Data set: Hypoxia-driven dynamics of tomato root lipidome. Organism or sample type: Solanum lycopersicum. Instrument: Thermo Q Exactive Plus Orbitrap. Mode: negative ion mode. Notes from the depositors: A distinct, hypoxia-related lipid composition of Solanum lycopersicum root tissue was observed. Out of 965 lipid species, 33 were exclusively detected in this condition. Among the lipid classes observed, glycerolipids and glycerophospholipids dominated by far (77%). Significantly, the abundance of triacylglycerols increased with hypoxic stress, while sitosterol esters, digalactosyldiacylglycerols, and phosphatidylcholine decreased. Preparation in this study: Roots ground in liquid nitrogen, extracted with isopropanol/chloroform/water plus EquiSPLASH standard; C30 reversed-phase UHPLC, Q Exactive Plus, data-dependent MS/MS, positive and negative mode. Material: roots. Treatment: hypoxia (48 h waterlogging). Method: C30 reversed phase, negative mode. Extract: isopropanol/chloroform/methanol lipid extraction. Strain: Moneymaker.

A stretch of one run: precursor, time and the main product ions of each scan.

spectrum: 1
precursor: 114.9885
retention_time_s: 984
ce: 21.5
mz_values: [68.9942, 70.9467, 71.0486, 72.0711, 97.9299, 99.9243, 114.9881]
intensity_values: [734, 224, 49, 57, 138, 999, 103]

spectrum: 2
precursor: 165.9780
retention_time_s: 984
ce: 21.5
mz_values: [61.0821, 63.0106, 74.0262, 114.0066, 165.9779]
intensity_values: [27, 30, 29, 32, 999]

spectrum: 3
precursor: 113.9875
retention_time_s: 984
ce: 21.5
mz_values: [68.9942, 69.9975, 97.9298, 113.9875]
intensity_values: [984, 999, 95, 188]

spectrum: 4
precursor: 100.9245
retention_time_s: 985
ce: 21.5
mz_values: [99.9242, 100.9245, 100.9321, 100.9623, 101.0230]
intensity_values: [342, 355, 999, 6, 13]

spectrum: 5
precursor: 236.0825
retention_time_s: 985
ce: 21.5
mz_values: [83.0489, 91.9298, 103.9188, 107.9245, 117.8921, 139.9843, 174.0089, 176.0240, 178.0399, 236.0825]
intensity_values: [84, 207, 239, 95, 68, 73, 213, 737, 999, 226]

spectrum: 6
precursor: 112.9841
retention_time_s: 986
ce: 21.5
mz_values: [68.9942, 112.9842]
intensity_values: [999, 96]

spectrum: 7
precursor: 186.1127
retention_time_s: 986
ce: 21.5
mz_values: [125.0959, 139.8878, 142.0939, 142.8965, 158.8920, 169.0857, 186.1127]
intensity_values: [619, 38, 36, 58, 97, 33, 999]

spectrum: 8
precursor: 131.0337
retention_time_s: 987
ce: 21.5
mz_values: [59.0121, 85.0284, 85.0643, 87.0436, 99.9242, 113.0225, 113.9248, 131.0334]
intensity_values: [77, 81, 252, 647, 199, 100, 999, 257]

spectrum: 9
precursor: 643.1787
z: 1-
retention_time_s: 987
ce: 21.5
mz_values: [100.9321, 115.9192, 158.9743, 255.2328]
intensity_values: [168, 477, 999, 193]

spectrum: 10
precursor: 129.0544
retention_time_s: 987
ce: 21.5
mz_values: [71.0943, 84.9838, 85.0280, 86.0591, 88.8815, 99.9244, 129.0540]
intensity_values: [999, 358, 698, 192, 207, 424, 472]

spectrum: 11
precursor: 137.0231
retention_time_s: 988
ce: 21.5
mz_values: [93.0330, 108.0203, 109.0284, 137.0232]
intensity_values: [947, 209, 135, 999]

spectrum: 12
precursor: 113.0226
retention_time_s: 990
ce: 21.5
mz_values: [68.9942]
intensity_values: [999]

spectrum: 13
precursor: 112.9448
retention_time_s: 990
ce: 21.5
mz_values: [68.9942]
intensity_values: [999]

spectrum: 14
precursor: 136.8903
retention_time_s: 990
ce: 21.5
mz_values: [70.8903, 81.9376, 93.0331, 108.0199, 108.1258, 136.8904]
intensity_values: [28, 28, 236, 29, 26, 999]

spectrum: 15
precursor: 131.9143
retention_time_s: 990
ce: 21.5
mz_values: [69.9396, 99.9242, 100.9320, 115.9193]
intensity_values: [116, 64, 66, 999]

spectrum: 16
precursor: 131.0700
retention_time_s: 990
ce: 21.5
mz_values: [85.0643, 87.0435, 99.9244, 113.9249, 129.1268, 131.0701]
intensity_values: [153, 485, 315, 999, 61, 280]

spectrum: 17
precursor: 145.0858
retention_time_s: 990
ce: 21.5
mz_values: [83.0487, 99.9242, 100.9321, 101.0593, 101.9323, 115.9193, 116.9194, 145.0857]
intensity_values: [42, 57, 577, 44, 75, 999, 111, 42]

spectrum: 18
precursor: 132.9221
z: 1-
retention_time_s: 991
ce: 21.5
mz_values: [100.9321, 115.9193, 132.9221]
intensity_values: [79, 999, 190]

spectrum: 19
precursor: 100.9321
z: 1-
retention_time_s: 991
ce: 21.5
mz_values: [99.9243, 100.9023, 100.9245, 100.9321, 100.9651, 101.0230]
intensity_values: [314, 6, 305, 999, 10, 7]

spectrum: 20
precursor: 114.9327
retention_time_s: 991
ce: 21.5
mz_values: [68.9942, 97.9297, 99.9243, 114.9327]
intensity_values: [180, 108, 635, 999]

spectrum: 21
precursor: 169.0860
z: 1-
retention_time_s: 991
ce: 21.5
mz_values: [71.0488, 97.0643, 125.0598, 125.0958, 169.0861]
intensity_values: [80, 90, 58, 999, 464]

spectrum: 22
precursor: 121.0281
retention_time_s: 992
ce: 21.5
mz_values: [90.8917, 94.0285, 121.0281]
intensity_values: [21, 56, 999]

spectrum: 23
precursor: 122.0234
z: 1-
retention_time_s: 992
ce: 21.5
mz_values: [64.9725, 70.0304, 93.0246, 94.0283, 100.0459, 117.9760, 122.0235]
intensity_values: [43, 520, 49, 409, 38, 40, 999]

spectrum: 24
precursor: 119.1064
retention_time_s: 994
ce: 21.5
mz_values: [99.9239, 100.9246, 101.9227]
intensity_values: [168, 999, 586]

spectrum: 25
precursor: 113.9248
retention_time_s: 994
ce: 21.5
mz_values: [68.9942, 69.9976, 97.9299, 113.9249]
intensity_values: [553, 514, 114, 999]

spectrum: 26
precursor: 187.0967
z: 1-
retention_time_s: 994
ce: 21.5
mz_values: [115.9193, 125.0592, 125.0958, 126.0994, 142.8970, 143.8979, 158.8920, 159.8927, 169.0858, 187.0967]
intensity_values: [21, 21, 491, 24, 72, 107, 122, 132, 27, 999]

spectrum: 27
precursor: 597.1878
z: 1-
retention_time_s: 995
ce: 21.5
mz_values: [68.9683, 100.9321, 112.9840, 115.9194, 158.9743, 227.2013, 255.2325, 283.2643]
intensity_values: [999, 158, 133, 413, 883, 75, 146, 87]

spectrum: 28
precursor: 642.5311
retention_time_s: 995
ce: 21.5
mz_values: [61.0286, 100.9322, 115.9193, 137.1242, 158.9743, 212.0698, 227.2013, 255.2328, 283.2646, 480.6836]
intensity_values: [48, 224, 422, 43, 999, 45, 725, 884, 681, 48]

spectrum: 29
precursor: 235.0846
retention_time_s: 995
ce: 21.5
mz_values: [90.9320, 102.9322, 128.9843, 144.8278, 145.0156, 146.9587, 173.0105, 202.9382, 214.9633]
intensity_values: [618, 207, 252, 171, 999, 590, 370, 347, 180]

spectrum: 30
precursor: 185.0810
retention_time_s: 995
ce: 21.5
mz_values: [97.0635, 123.0799, 125.0956, 139.8878, 140.8985, 141.0909, 141.9037, 156.8938, 167.0697, 185.0811]
intensity_values: [77, 110, 269, 108, 727, 868, 103, 999, 74, 510]

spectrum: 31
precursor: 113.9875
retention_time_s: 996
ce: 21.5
mz_values: [68.9942, 69.9975, 97.9298, 113.9875]
intensity_values: [999, 905, 224, 199]

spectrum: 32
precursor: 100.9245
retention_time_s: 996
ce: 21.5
mz_values: [99.9243, 100.9021, 100.9245, 100.9321, 100.9655]
intensity_values: [333, 6, 317, 999, 6]

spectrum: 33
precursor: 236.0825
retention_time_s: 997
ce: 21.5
mz_values: [91.9298, 103.9186, 146.9379, 174.0084, 176.0244, 178.0398, 190.9279, 203.9407, 228.0355, 236.0840]
intensity_values: [259, 211, 100, 217, 745, 999, 93, 132, 105, 194]

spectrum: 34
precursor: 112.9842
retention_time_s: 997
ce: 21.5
mz_values: [68.9942, 112.9841]
intensity_values: [999, 90]

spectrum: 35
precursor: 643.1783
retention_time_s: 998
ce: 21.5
mz_values: [100.9321, 115.9193, 158.9745, 227.2015, 228.2048, 255.2329, 256.2370, 283.2346, 283.2641, 284.2670]
intensity_values: [216, 530, 999, 376, 64, 264, 53, 53, 582, 94]

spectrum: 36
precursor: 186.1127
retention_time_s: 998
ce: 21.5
mz_values: [125.0959, 127.8877, 139.8884, 141.9040, 142.8969, 158.8919, 186.1126]
intensity_values: [668, 30, 46, 35, 87, 176, 999]

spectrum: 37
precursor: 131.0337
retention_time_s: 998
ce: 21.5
mz_values: [53.9554, 71.0868, 71.9768, 77.1070, 85.0642, 87.0435, 99.9243, 113.0224, 113.9248, 131.0335]
intensity_values: [52, 47, 46, 45, 184, 406, 298, 55, 999, 185]

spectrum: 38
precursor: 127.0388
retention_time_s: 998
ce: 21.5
mz_values: [67.3641, 68.9778, 70.3189, 70.3223, 83.0487, 84.2196, 127.0388]
intensity_values: [100, 103, 145, 999, 416, 102, 247]

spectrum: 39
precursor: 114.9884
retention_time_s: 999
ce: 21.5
mz_values: [68.9943, 97.9298, 99.9243]
intensity_values: [206, 120, 999]

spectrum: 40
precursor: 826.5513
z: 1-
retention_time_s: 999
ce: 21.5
mz_values: [100.9322, 115.9193, 158.9744, 461.3028, 739.5321]
intensity_values: [182, 487, 999, 72, 111]

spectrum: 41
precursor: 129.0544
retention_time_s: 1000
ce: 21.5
mz_values: [85.0281, 99.9244, 101.0230, 115.9197, 129.0538]
intensity_values: [999, 627, 265, 225, 279]

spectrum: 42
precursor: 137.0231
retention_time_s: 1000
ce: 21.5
mz_values: [51.9445, 71.0082, 93.0331, 137.0232]
intensity_values: [109, 592, 944, 999]

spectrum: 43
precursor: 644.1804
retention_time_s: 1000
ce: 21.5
mz_values: [100.9322, 115.9197, 116.9195, 158.9745, 159.9752, 227.2008, 283.2640, 284.2679, 460.0591, 639.0177]
intensity_values: [143, 550, 205, 999, 292, 111, 300, 372, 106, 101]

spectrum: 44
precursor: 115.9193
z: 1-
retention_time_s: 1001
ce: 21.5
mz_values: [99.9243, 115.9193]
intensity_values: [116, 999]

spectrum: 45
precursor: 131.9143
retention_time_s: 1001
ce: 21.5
mz_values: [70.2118, 99.9244, 100.9322, 115.9193]
intensity_values: [80, 62, 51, 999]

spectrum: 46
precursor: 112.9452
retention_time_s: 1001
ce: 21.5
mz_values: [68.9942]
intensity_values: [999]

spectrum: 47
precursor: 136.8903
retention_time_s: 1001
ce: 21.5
mz_values: [66.0298, 93.0331, 136.8904]
intensity_values: [24, 215, 999]

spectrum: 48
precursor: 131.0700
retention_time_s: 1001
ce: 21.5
mz_values: [70.9380, 85.0645, 87.0436, 98.9376, 99.9242, 113.9248, 131.0699]
intensity_values: [206, 138, 483, 112, 306, 999, 351]

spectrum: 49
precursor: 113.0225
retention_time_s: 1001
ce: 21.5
mz_values: [68.9942]
intensity_values: [999]

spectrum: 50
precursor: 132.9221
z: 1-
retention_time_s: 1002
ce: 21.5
mz_values: [100.9321, 115.9193, 116.9194, 132.9222]
intensity_values: [80, 999, 49, 189]

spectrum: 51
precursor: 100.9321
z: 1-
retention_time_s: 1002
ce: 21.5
mz_values: [99.9243, 100.8983, 100.9246, 100.9321, 100.9630, 101.0227]
intensity_values: [306, 9, 295, 999, 5, 7]

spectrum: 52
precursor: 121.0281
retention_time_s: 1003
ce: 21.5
mz_values: [52.9898, 56.9929, 94.0284, 104.9254, 113.0635, 116.9465, 121.0281]
intensity_values: [20, 18, 51, 24, 19, 20, 999]

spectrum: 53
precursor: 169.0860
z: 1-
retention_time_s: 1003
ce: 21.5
mz_values: [71.0486, 97.0645, 125.0594, 125.0958, 169.0861]
intensity_values: [134, 83, 91, 999, 437]

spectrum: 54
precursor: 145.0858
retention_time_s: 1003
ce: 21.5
mz_values: [83.0486, 99.9243, 100.9321, 101.0593, 101.9323, 115.9193, 116.9193, 116.9270, 145.0856]
intensity_values: [46, 58, 628, 57, 66, 999, 109, 44, 51]

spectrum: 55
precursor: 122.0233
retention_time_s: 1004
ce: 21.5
mz_values: [69.0628, 94.0282, 122.0235]
intensity_values: [999, 227, 794]

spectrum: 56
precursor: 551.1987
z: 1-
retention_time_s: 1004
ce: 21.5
mz_values: [68.9942, 112.9842]
intensity_values: [112, 999]

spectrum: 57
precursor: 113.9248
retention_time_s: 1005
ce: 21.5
mz_values: [68.9942, 69.9976, 97.9297, 113.9248]
intensity_values: [685, 578, 125, 999]

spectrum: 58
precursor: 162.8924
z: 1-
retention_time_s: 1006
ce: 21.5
mz_values: [69.0045, 69.0088, 101.9229, 116.9273, 118.9230, 118.9911, 119.0489, 119.9221, 162.8924]
intensity_values: [109, 284, 20, 23, 26, 49, 64, 20, 999]

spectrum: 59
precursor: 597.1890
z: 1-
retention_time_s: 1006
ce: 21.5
mz_values: [100.9321, 112.9842, 115.9193, 158.9743]
intensity_values: [150, 177, 510, 999]

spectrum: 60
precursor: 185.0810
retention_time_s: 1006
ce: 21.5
mz_values: [57.9375, 97.0642, 123.0801, 125.0958, 139.8875, 140.8989, 141.0909, 156.8937, 185.0808]
intensity_values: [55, 64, 112, 143, 70, 612, 798, 999, 571]
